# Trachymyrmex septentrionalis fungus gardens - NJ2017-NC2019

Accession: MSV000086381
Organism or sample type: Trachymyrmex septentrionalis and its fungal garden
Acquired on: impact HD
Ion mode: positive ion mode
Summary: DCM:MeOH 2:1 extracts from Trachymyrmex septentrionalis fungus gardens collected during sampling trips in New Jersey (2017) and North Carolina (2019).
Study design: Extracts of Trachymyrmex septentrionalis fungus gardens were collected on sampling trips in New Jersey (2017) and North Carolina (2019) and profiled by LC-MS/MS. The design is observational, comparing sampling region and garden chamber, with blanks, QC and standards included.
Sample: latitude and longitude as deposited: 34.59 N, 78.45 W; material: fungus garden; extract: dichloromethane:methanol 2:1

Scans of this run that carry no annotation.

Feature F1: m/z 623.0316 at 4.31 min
<mzs>623.032 559.016 558.015 541.006 540.004 478.985 477.985 475.990 457.978 455.983 415.966 413.970 395.960 393.963 373.957 353.946 351.950 331.942 290.916 289.929 287.934 125.962</mzs>
<intensities>1.00 0.04 0.28 0.11 0.89 0.04 0.38 0.19 0.06 0.17 0.12 0.12 0.04 0.20 0.04 0.05 0.08 0.11 0.05 0.06 0.04 0.04</intensities>

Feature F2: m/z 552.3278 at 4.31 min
<mzs>552.320 534.316 518.323 509.283 464.236 425.208 424.203 406.189 367.235 312.109 299.096 256.079 222.069 185.054 184.051 104.074 86.060</mzs>
<intensities>0.03 0.02 0.06 0.03 0.03 0.03 0.11 0.02 0.02 0.04 0.03 0.07 0.02 0.08 1.00 0.18 0.04</intensities>

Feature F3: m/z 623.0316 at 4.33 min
<mzs>623.031 559.021 558.015 541.005 540.004 477.985 475.990 457.979 455.982 415.966 413.971 395.960 393.962 373.957 353.945 351.949 331.944 329.947 291.924 289.928 269.922 125.962</mzs>
<intensities>0.95 0.04 0.34 0.12 1.00 0.37 0.19 0.06 0.20 0.14 0.14 0.04 0.23 0.04 0.06 0.10 0.13 0.04 0.05 0.07 0.04 0.04</intensities>

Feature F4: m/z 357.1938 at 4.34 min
<mzs>357.194 355.234 355.174 328.048 301.022 254.183 253.180 231.119 211.129 210.118 197.110 175.085 159.093 155.061 149.069 147.090 133.074 131.052 107.052 96.055 95.051 93.034</mzs>
<intensities>1.00 0.03 0.03 0.06 0.05 0.04 0.24 0.03 0.05 0.03 0.03 0.03 0.04 0.07 0.03 0.06 0.05 0.03 0.03 0.03 0.04 0.03</intensities>

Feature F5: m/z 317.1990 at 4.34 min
<mzs>317.199 271.191 253.181 243.194 215.124 197.111 189.105 163.087 159.092 151.086 150.072 149.070 147.090 147.054 135.088 131.057 123.087 121.071 119.055 109.069 107.052 105.038</mzs>
<intensities>0.13 0.15 0.07 0.07 0.07 0.10 0.12 0.17 0.12 0.07 0.11 1.00 0.13 0.08 0.08 0.13 0.07 0.20 0.11 0.10 0.07 0.10</intensities>

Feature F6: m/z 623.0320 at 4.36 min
<mzs>623.032 558.015 541.007 540.003 477.984 475.989 457.978 455.982 415.966 413.971 395.959 393.963 373.956 353.946 351.950 333.938 331.943 311.938 290.913 289.930 287.933 269.921</mzs>
<intensities>1.00 0.30 0.10 0.89 0.38 0.22 0.05 0.19 0.12 0.14 0.04 0.19 0.05 0.04 0.09 0.04 0.12 0.04 0.05 0.07 0.04 0.05</intensities>

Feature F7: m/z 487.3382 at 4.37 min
<mzs>487.338 485.320 471.309 469.325 442.334 441.330 423.319 233.137 217.140 205.139 191.158 189.141 187.126 185.109 177.140 175.124 173.110 159.091 147.088 145.073 135.088 133.073</mzs>
<intensities>1.00 0.09 0.05 0.07 0.09 0.32 0.09 0.11 0.09 0.11 0.05 0.13 0.10 0.08 0.06 0.11 0.06 0.05 0.05 0.12 0.07 0.07</intensities>

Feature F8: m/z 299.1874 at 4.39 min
<mzs>299.187 284.163 253.180 211.128 198.116 197.111 185.111 183.094 171.093 169.077 159.092 157.075 147.090 146.078 145.074 143.059 133.073 131.056 130.049 121.071 119.055 105.037</mzs>
<intensities>0.32 0.08 0.03 0.02 0.03 0.09 0.04 0.03 0.04 0.08 0.04 0.03 0.06 0.11 1.00 0.02 0.02 0.08 0.06 0.03 0.03 0.03</intensities>

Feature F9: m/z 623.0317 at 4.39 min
<mzs>623.032 558.014 541.008 540.004 478.982 477.985 475.988 457.976 455.982 415.964 413.970 395.958 393.962 353.945 351.950 331.942 290.914 289.929</mzs>
<intensities>1.00 0.26 0.11 0.81 0.04 0.33 0.18 0.05 0.16 0.11 0.12 0.04 0.18 0.04 0.06 0.09 0.04 0.06</intensities>

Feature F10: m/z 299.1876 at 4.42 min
<mzs>299.188 284.163 253.178 211.130 198.115 197.110 185.110 183.093 171.091 169.078 159.091 157.075 147.089 146.078 145.074 143.058 133.072 131.057 130.048 121.071 117.041 105.038</mzs>
<intensities>0.32 0.06 0.03 0.04 0.03 0.10 0.03 0.03 0.04 0.08 0.03 0.03 0.06 0.12 1.00 0.04 0.03 0.10 0.04 0.03 0.03 0.03</intensities>

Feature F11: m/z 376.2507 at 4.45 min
<mzs>376.251 358.242 343.219 304.182 303.178 302.173 294.177 293.174 292.189 276.163 275.161 274.177 260.142 220.094 219.093 218.110 210.104 209.110 208.124 191.095 126.026 125.042</mzs>
<intensities>1.00 0.02 0.01 0.01 0.04 0.31 0.02 0.16 0.27 0.02 0.11 0.01 0.01 0.01 0.04 0.08 0.02 0.19 0.06 0.01 0.02 0.02</intensities>

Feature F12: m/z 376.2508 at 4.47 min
<mzs>376.251 358.239 343.216 303.176 302.173 294.175 293.173 292.189 276.164 275.163 274.178 219.095 218.110 210.109 210.094 209.110 208.123 191.096 145.073 131.055 126.025 125.042</mzs>
<intensities>1.00 0.05 0.01 0.06 0.35 0.03 0.18 0.24 0.02 0.15 0.01 0.02 0.07 0.03 0.03 0.17 0.06 0.02 0.01 0.01 0.02 0.03</intensities>

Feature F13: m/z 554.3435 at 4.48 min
<mzs>554.344 536.332 521.338 520.336 511.336 425.214 424.202 312.111 256.075 185.054 184.051 124.971 104.074</mzs>
<intensities>0.04 0.02 0.02 0.06 0.07 0.05 0.21 0.06 0.04 0.04 1.00 0.03 0.20</intensities>

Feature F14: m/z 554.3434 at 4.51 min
<mzs>554.338 552.341 552.269 536.328 525.327 520.333 519.316 511.333 510.317 499.332 426.210 425.217 424.202 406.184 188.071 185.113 185.054 184.051 104.075</mzs>
<intensities>0.07 0.06 0.03 0.03 0.04 0.04 0.03 0.12 0.03 0.02 0.02 0.05 0.30 0.04 0.03 0.04 0.04 1.00 0.25</intensities>

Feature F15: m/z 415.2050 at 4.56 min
<mzs>357.191 135.052 133.036 120.059 119.055 107.053 105.037 91.019</mzs>
<intensities>0.02 0.17 0.04 0.12 1.00 0.08 0.02 0.04</intensities>

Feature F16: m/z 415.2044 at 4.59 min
<mzs>136.054 135.052 133.035 120.059 119.055 117.041 107.053 104.028 91.019 83.048</mzs>
<intensities>0.03 0.17 0.04 0.12 1.00 0.03 0.10 0.03 0.06 0.02</intensities>

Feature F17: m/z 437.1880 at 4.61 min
<mzs>437.188 435.261 435.232 303.104 253.182 251.070 213.145 201.144 199.128 187.125 184.051 177.067 175.125 173.109 171.092 159.094 147.092 145.070 133.073 119.054 109.069 100.077</mzs>
<intensities>1.00 0.04 0.05 0.04 0.04 0.06 0.05 0.10 0.06 0.04 0.06 0.04 0.04 0.07 0.05 0.06 0.06 0.05 0.04 0.11 0.04 0.04</intensities>

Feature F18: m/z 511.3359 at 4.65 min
<mzs>511.335 509.320 508.380 508.309 468.345 467.346 425.216 325.195 305.158 301.118 219.120 212.146 201.106 199.123 177.139 163.124 159.089 145.076 137.069 111.086 95.015 93.035</mzs>
<intensities>1.00 0.81 0.03 0.12 0.03 0.11 0.02 0.02 0.02 0.02 0.02 0.02 0.02 0.02 0.02 0.02 0.02 0.03 0.02 0.02 0.02 0.03</intensities>

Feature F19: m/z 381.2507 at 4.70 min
<mzs>381.251 379.214 281.081 235.117 199.127 95.053</mzs>
<intensities>1.00 0.07 0.04 0.05 0.05 0.05</intensities>

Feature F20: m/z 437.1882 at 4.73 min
<mzs>437.188 435.229 381.249 303.108 291.118 281.092 177.141 149.107 147.091 147.021 133.072 123.087 121.073 119.056 109.069 95.053</mzs>
<intensities>1.00 0.07 0.07 0.11 0.05 0.05 0.05 0.05 0.06 0.05 0.06 0.06 0.05 0.05 0.04 0.06</intensities>

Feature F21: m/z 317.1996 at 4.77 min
<mzs>317.199 299.184 272.197 271.191 253.181 225.025 223.046 215.124 211.128 197.113 189.106 175.088 171.094 163.088 159.091 155.060 149.069 145.074 133.073 123.087 119.055 107.054</mzs>
<intensities>1.00 0.17 0.22 0.51 0.40 0.46 0.17 0.41 0.46 0.45 0.18 0.20 0.17 0.46 0.32 0.53 0.63 0.21 0.24 0.30 0.21 0.21</intensities>

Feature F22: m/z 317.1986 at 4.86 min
<mzs>317.198 315.185 253.178 227.124 215.123 213.106 199.092 197.115 189.104 187.089 171.057 163.091 161.107 161.070 159.091 157.042 149.070 147.089 147.054 133.074 109.070 105.036</mzs>
<intensities>0.21 0.41 0.19 0.10 0.12 0.31 0.18 0.10 0.13 1.00 0.14 0.10 0.11 0.14 0.23 0.11 0.27 0.10 0.14 0.16 0.13 0.10</intensities>

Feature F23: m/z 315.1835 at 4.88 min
<mzs>315.183 269.175 251.163 227.125 214.111 213.107 209.114 199.091 197.111 188.093 187.089 173.073 171.092 171.057 159.092 157.040 147.055 145.038 143.059 131.057 129.041 117.039</mzs>
<intensities>0.13 0.04 0.03 0.10 0.02 0.16 0.07 0.16 0.02 0.13 1.00 0.05 0.02 0.13 0.02 0.07 0.07 0.07 0.03 0.06 0.04 0.02</intensities>

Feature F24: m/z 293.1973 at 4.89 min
<mzs>293.197 237.138 177.103 151.085 149.070 133.072 121.034 119.055 107.017 95.013 93.034 91.020 67.014</mzs>
<intensities>1.00 0.04 0.06 0.07 0.04 0.05 0.09 0.05 0.11 0.05 0.07 0.06 0.04</intensities>

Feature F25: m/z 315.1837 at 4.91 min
<mzs>315.183 269.176 227.125 214.109 213.108 209.113 200.095 199.091 188.093 187.090 173.072 172.061 171.095 171.057 159.091 157.039 147.053 145.038 143.058 131.057 129.041 117.040</mzs>
<intensities>0.12 0.04 0.08 0.04 0.17 0.07 0.03 0.15 0.12 1.00 0.06 0.03 0.02 0.17 0.03 0.08 0.08 0.08 0.03 0.06 0.03 0.03</intensities>

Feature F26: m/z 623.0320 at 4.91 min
<mzs>623.032 558.014 541.007 540.004 477.986 475.990 457.978 455.983 415.965 413.970 393.963 351.949 331.942 329.947 289.930 269.922</mzs>
<intensities>1.00 0.29 0.10 0.84 0.34 0.17 0.05 0.16 0.12 0.12 0.20 0.08 0.10 0.04 0.05 0.05</intensities>

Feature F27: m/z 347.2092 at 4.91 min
<mzs>347.209 147.090 135.089 93.035</mzs>
<intensities>1.00 0.05 0.04 0.05</intensities>

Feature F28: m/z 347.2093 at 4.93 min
<mzs>347.208 221.094 147.095 130.971 117.036 109.069 93.034 79.017</mzs>
<intensities>1.00 0.07 0.05 0.05 0.04 0.07 0.04 0.05</intensities>

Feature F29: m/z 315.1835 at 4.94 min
<mzs>315.183 269.174 227.124 214.111 213.107 209.113 200.096 199.090 188.093 187.089 173.073 171.093 171.057 159.091 157.039 147.090 147.054 145.037 143.058 131.057 129.040 117.039</mzs>
<intensities>0.10 0.03 0.08 0.03 0.15 0.05 0.03 0.15 0.13 1.00 0.03 0.02 0.14 0.03 0.06 0.03 0.09 0.08 0.02 0.06 0.03 0.03</intensities>

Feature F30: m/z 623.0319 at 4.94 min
<mzs>623.033 558.015 541.005 540.004 478.982 477.985 475.989 457.978 455.981 415.966 413.970 393.963 373.955 351.949 333.939 331.942 289.929 287.935 269.922</mzs>
<intensities>1.00 0.27 0.10 0.85 0.04 0.31 0.18 0.05 0.15 0.10 0.12 0.19 0.04 0.08 0.04 0.09 0.05 0.04 0.04</intensities>

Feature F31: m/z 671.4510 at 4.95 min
<mzs>350.228 349.224 348.212 347.209</mzs>
<intensities>0.02 0.20 0.25 1.00</intensities>

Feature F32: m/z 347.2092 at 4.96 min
<mzs>347.209 345.231 243.196 184.052 159.092 121.072 109.067 93.034</mzs>
<intensities>1.00 0.06 0.04 0.05 0.06 0.08 0.04 0.05</intensities>

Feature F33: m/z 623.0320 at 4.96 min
<mzs>623.032 558.015 541.006 540.004 478.985 477.985 475.989 457.980 455.982 415.966 413.970 395.959 393.963 373.954 353.945 351.951 331.943 289.930</mzs>
<intensities>1.00 0.24 0.07 0.92 0.04 0.30 0.20 0.05 0.16 0.13 0.13 0.04 0.18 0.04 0.04 0.07 0.07 0.05</intensities>

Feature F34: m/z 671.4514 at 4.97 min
<mzs>669.398 669.336 668.434 379.240 371.204 351.237 351.194 350.236 349.224 348.216 347.209 347.170 333.186 319.210 296.281 293.198 207.114</mzs>
<intensities>0.05 0.02 0.03 0.02 0.02 0.02 0.02 0.05 0.37 0.18 1.00 0.03 0.04 0.03 0.02 0.02 0.03</intensities>

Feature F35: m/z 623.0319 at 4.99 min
<mzs>623.031 558.015 541.007 540.003 478.983 477.985 475.989 457.978 455.982 415.965 413.970 393.963 373.956 351.950 333.939 331.943 290.914 289.929 287.934 269.921</mzs>
<intensities>1.00 0.25 0.09 0.82 0.05 0.33 0.19 0.07 0.16 0.12 0.11 0.18 0.04 0.08 0.04 0.11 0.04 0.05 0.04 0.04</intensities>

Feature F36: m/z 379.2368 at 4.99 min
<mzs>379.238 279.144 278.138 267.137 263.106 241.178 221.094 209.095 184.051 159.091 149.070 145.024</mzs>
<intensities>1.00 0.14 0.04 0.03 0.03 0.03 0.06 0.05 0.09 0.03 0.04 0.03</intensities>

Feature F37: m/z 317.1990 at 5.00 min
<mzs>317.198 271.191 253.178 243.193 227.123 211.127 197.111 189.105 187.090 183.095 173.074 171.092 171.057 163.085 161.108 159.090 149.070 147.053 133.072 121.071 109.069 105.038</mzs>
<intensities>0.36 0.57 0.20 0.11 0.12 0.15 0.16 0.18 0.21 0.11 0.11 0.10 0.14 0.15 0.15 0.12 1.00 0.14 0.22 0.11 0.43 0.12</intensities>

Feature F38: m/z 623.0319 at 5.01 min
<mzs>623.032 558.015 541.005 540.004 477.985 475.990 457.977 455.981 415.965 413.969 395.960 393.962 353.945 351.951 333.939 331.943 291.923 289.928 287.935 274.917 269.922 125.962</mzs>
<intensities>1.00 0.27 0.10 0.85 0.34 0.20 0.06 0.17 0.12 0.13 0.04 0.23 0.04 0.08 0.04 0.11 0.04 0.05 0.04 0.04 0.05 0.04</intensities>

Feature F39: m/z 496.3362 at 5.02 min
<mzs>496.336 494.324 493.322 478.323 313.263 258.093 188.070 185.055 184.051 170.057 124.970 104.074 86.061</mzs>
<intensities>0.15 0.03 0.07 0.03 0.06 0.03 0.04 0.07 1.00 0.02 0.07 0.22 0.04</intensities>

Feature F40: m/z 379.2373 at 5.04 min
<mzs>379.236 377.249 353.196 341.196 335.177 317.165 279.145 271.189 247.112 209.095 197.116 193.095 187.121 121.072</mzs>
<intensities>1.00 0.08 0.05 0.10 0.09 0.05 0.14 0.07 0.07 0.14 0.06 0.05 0.06 0.05</intensities>

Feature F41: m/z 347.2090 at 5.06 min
<mzs>347.209 345.216 221.096 195.077 147.057 141.047 135.087</mzs>
<intensities>1.00 0.05 0.22 0.05 0.05 0.05 0.07</intensities>

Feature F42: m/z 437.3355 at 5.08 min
<mzs>437.335 392.331 391.329 295.228 253.177 229.178 215.160 213.143 203.159 201.143 189.142 177.140 175.125 173.110 161.106 159.091 149.106 147.090 145.075 133.072 121.071 119.055</mzs>
<intensities>1.00 0.31 0.99 0.34 0.30 0.36 0.69 0.28 0.68 0.44 0.88 0.43 0.43 0.38 0.33 0.59 0.66 0.36 0.42 0.35 0.50 0.41</intensities>

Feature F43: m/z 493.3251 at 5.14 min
<mzs>493.325 491.302 491.261 450.332 449.337 203.158 189.138 184.049 177.139 161.109 149.111 148.095 145.073 137.104 135.090 125.064 121.072 117.037 111.084 109.069 95.051 83.048</mzs>
<intensities>1.00 0.04 0.03 0.05 0.03 0.03 0.03 0.08 0.03 0.03 0.02 0.02 0.03 0.03 0.03 0.03 0.03 0.02 0.02 0.03 0.04 0.03</intensities>

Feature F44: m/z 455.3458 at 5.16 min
<mzs>409.338 205.140 203.159 201.143 191.157 189.142 187.126 177.141 175.125 173.109 163.124 161.109 159.093 149.106 147.091 145.073 135.089 133.072 121.071 119.055 107.054 95.052</mzs>
<intensities>0.46 0.43 1.00 0.54 0.25 0.72 0.49 0.47 0.27 0.20 0.36 0.42 0.26 0.32 0.43 0.25 0.34 0.31 0.38 0.20 0.26 0.20</intensities>

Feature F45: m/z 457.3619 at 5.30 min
<mzs>457.362 455.303 439.352 303.221 285.212 235.154 203.159 189.142 177.141 173.113 163.124 161.108 159.095 151.085 149.106 147.090 135.089 121.072 119.056 109.072 95.052 93.038</mzs>
<intensities>1.00 0.08 0.12 0.11 0.11 0.08 0.19 0.19 0.11 0.09 0.13 0.14 0.10 0.09 0.11 0.11 0.18 0.13 0.11 0.13 0.10 0.09</intensities>

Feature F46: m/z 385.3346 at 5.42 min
<mzs>385.335 311.300 310.297 293.274 292.286 282.302 269.286 268.284 149.106 135.087 121.072 116.038 109.070 103.017 101.037 97.031 95.050 93.036 85.003 83.049 81.032 69.031</mzs>
<intensities>0.23 0.18 0.75 0.12 0.40 0.08 0.19 1.00 0.08 0.13 0.15 0.07 0.21 0.12 0.08 0.07 0.25 0.12 0.09 0.09 0.07 0.06</intensities>

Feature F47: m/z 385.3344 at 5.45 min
<mzs>385.335 312.297 311.297 310.298 293.275 292.286 282.300 269.287 268.285 149.106 135.088 109.069 103.017 101.038 97.067 97.031 96.047 95.052 83.050 81.034 69.031 60.005</mzs>
<intensities>0.21 0.07 0.23 0.53 0.12 0.41 0.06 0.19 1.00 0.14 0.09 0.21 0.09 0.10 0.07 0.13 0.06 0.11 0.09 0.08 0.07 0.07</intensities>

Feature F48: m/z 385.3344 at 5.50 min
<mzs>385.334 324.315 311.300 310.298 293.287 292.286 282.299 269.288 268.284 149.107 123.087 121.071 111.086 109.070 107.055 103.016 101.038 97.031 96.047 95.051 83.049 69.032</mzs>
<intensities>0.23 0.07 0.25 0.58 0.11 0.35 0.11 0.20 1.00 0.12 0.06 0.08 0.07 0.07 0.08 0.08 0.06 0.16 0.10 0.19 0.08 0.07</intensities>

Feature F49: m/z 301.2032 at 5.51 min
<mzs>253.185 197.114 186.118 185.111 173.109 169.077 160.096 159.091 155.062 147.089 145.076 143.058 134.075 133.072 131.057 121.070 119.055 118.043 117.040 109.069 105.037 95.051</mzs>
<intensities>0.04 0.03 0.04 0.11 0.34 0.06 0.04 0.29 0.04 0.14 0.04 0.16 0.11 1.00 0.40 0.03 0.07 0.05 0.18 0.15 0.10 0.04</intensities>

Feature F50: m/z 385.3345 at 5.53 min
<mzs>385.335 311.297 310.298 293.272 292.287 282.302 269.287 268.284 149.105 121.071 111.085 109.070 107.053 103.017 100.042 97.068 97.031 96.047 95.050 85.004 83.051 81.034</mzs>
<intensities>0.17 0.28 0.67 0.08 0.31 0.07 0.23 1.00 0.10 0.07 0.07 0.12 0.12 0.07 0.07 0.12 0.10 0.06 0.10 0.07 0.08 0.07</intensities>

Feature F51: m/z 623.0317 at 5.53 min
<mzs>623.031 558.015 541.005 540.004 478.983 477.985 475.990 457.979 455.982 415.965 413.971 393.962 353.946 351.950 333.936 331.943 311.935 290.914 289.929 269.922</mzs>
<intensities>1.00 0.31 0.10 0.89 0.04 0.31 0.20 0.06 0.16 0.12 0.13 0.19 0.05 0.07 0.04 0.08 0.04 0.04 0.06 0.04</intensities>

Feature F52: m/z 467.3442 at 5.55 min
<mzs>467.345 465.332 465.286 425.337 239.101 235.153 215.162 213.148 207.153 191.158 189.141 187.125 177.140 175.126 161.106 147.089 135.088 133.073 121.071 119.054 107.052 105.036</mzs>
<intensities>1.00 0.09 0.09 0.04 0.05 0.08 0.04 0.04 0.04 0.07 0.13 0.05 0.10 0.14 0.06 0.05 0.05 0.04 0.04 0.07 0.05 0.06</intensities>

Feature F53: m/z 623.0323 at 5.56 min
<mzs>623.032 558.014 541.006 540.004 477.985 475.990 457.978 455.983 415.967 413.971 393.962 373.956 353.945 351.951 333.939 331.944 329.947 291.924 290.915 289.930 287.932 269.922</mzs>
<intensities>1.00 0.30 0.11 0.88 0.36 0.21 0.05 0.18 0.13 0.12 0.20 0.04 0.04 0.07 0.04 0.11 0.04 0.04 0.05 0.06 0.04 0.04</intensities>

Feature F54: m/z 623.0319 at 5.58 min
<mzs>623.032 558.016 541.006 540.004 478.982 477.985 475.989 457.979 455.982 415.964 413.970 393.963 373.955 353.945 351.949 333.939 331.942 329.948 291.925 289.930 287.934 269.922</mzs>
<intensities>1.00 0.34 0.11 0.91 0.04 0.37 0.24 0.06 0.19 0.12 0.14 0.21 0.04 0.04 0.09 0.04 0.11 0.04 0.04 0.07 0.04 0.04</intensities>

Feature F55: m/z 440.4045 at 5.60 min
<mzs>440.404 341.315 340.311 300.280 284.257 283.248 203.156 201.142 175.127 173.108 161.107 159.091 157.074 147.090 137.104 135.089 123.089 121.071 119.054 105.038 102.059 95.051</mzs>
<intensities>0.37 0.20 1.00 0.13 0.12 0.49 0.10 0.11 0.12 0.09 0.09 0.10 0.09 0.10 0.10 0.16 0.11 0.17 0.18 0.10 0.08 0.08</intensities>

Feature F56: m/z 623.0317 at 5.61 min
<mzs>623.032 558.015 541.009 540.004 477.985 475.989 457.979 455.982 438.340 415.966 413.971 395.960 393.963 353.947 351.950 331.942 329.946 289.929 203.159 189.142 165.030 147.017</mzs>
<intensities>1.00 0.30 0.10 0.84 0.35 0.23 0.06 0.17 0.06 0.12 0.11 0.04 0.20 0.05 0.08 0.10 0.05 0.06 0.07 0.05 0.04 0.14</intensities>

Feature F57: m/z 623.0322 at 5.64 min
<mzs>623.032 558.014 541.005 540.004 477.985 475.989 457.978 455.982 438.341 415.965 413.969 393.961 373.956 353.945 351.950 331.942 289.930 203.160 189.142 177.140 165.030 147.017</mzs>
<intensities>1.00 0.29 0.09 0.85 0.35 0.19 0.05 0.18 0.05 0.13 0.12 0.18 0.04 0.04 0.06 0.10 0.06 0.07 0.04 0.05 0.04 0.16</intensities>

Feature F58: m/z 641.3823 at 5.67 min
<mzs>641.380 639.393 639.288 638.501 638.400 477.329 475.308 453.337 333.232 329.198 315.191 313.261 283.171 241.108 187.089 187.016 184.051 133.060</mzs>
<intensities>1.00 0.11 0.10 0.05 0.10 0.08 0.04 0.04 0.17 0.05 0.04 0.06 0.06 0.06 0.04 0.12 0.07 0.07</intensities>

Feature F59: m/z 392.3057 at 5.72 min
<mzs>376.299 374.292 263.168 262.162 251.162 250.157 249.146 235.131 225.140 195.098 192.115 183.093 178.096 175.088 150.062 147.089 145.074 134.076 95.053 93.992 83.049</mzs>
<intensities>0.05 0.11 0.14 1.00 0.10 0.12 0.11 0.06 0.07 0.09 0.07 0.07 0.07 0.06 0.07 0.07 0.08 0.07 0.07 0.10 0.06</intensities>

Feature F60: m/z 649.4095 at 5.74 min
<mzs>647.417 646.426 585.407 438.336 437.332 317.194 315.179 271.193 259.154 213.149 203.160 189.142 185.053 184.051 178.035 177.139 177.031 159.088 147.092 145.001 133.074 109.070</mzs>
<intensities>0.28 0.05 0.03 0.04 0.05 0.03 0.04 0.04 0.05 0.03 0.03 0.06 0.05 1.00 0.05 0.05 0.26 0.03 0.04 0.06 0.03 0.05</intensities>
